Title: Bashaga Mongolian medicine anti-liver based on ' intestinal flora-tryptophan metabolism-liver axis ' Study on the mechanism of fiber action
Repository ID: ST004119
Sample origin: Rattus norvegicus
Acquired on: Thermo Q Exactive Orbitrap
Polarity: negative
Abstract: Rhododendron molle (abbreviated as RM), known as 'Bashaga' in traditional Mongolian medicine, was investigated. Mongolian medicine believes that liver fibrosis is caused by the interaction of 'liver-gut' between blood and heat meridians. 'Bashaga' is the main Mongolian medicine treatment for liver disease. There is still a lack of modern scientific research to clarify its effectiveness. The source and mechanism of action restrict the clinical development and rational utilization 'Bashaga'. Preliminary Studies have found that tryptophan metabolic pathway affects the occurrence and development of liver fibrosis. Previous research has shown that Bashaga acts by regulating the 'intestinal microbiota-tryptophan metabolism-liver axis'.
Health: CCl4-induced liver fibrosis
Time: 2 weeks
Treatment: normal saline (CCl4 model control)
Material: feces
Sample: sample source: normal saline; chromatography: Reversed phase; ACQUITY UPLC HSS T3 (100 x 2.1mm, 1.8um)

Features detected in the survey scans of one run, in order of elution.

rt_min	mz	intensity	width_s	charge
8.12	345.2440	2.6e4	35	-
8.12	247.8986	2.5e4	123	-
8.16	297.7331	3.3e5	65	1
8.16	295.7361	2.9e5	67	-
8.16	116.9197	2.8e5	39	-
8.16	595.2889	1.7e5	11	1
8.16	401.2695	1.4e5	7	-
8.16	552.3670	9.2e4	9	1
8.16	505.3534	6.2e4	41	-
8.16	301.7274	3.7e4	76	-
8.16	408.7886	3.3e4	11	-
8.16	205.9226	2.8e4	26	-
8.19	199.8861	7.3e4	115	-
8.19	209.8332	6.1e4	67	-
8.19	159.8591	4.8e4	26	-
8.19	231.9431	3.2e4	35	-
8.19	123.8934	2.2e4	28	-
8.19	205.8604	1.9e4	22	-
8.23	564.3330	3.3e5	11	1
8.23	361.2748	2.6e5	11	-
8.23	243.1962	2.3e5	13	-
8.23	219.8449	1.2e5	43	-
8.23	441.2680	4.3e4	15	-
8.23	120.8976	3.9e4	35	-
8.23	248.9215	3.4e4	11	-
8.23	447.3113	3.1e4	15	-
8.23	191.9277	3.1e4	43	-
8.23	624.4555	2.8e4	20	-
8.23	299.8246	2.5e4	15	-
8.23	409.2959	2.3e4	9	-
8.23	775.4996	2.2e4	17	-
8.23	197.8167	2.0e4	17	-
8.27	215.8680	1.6e5	33	-
8.27	125.8720	1.4e5	46	-
8.27	525.3207	1.3e5	15	-
8.27	533.2575	1.2e5	11	-
8.27	127.8690	1.1e5	35	-
8.27	217.8650	1.0e5	33	-
8.27	625.4684	8.7e4	33	1
8.27	242.8872	8.6e4	35	-
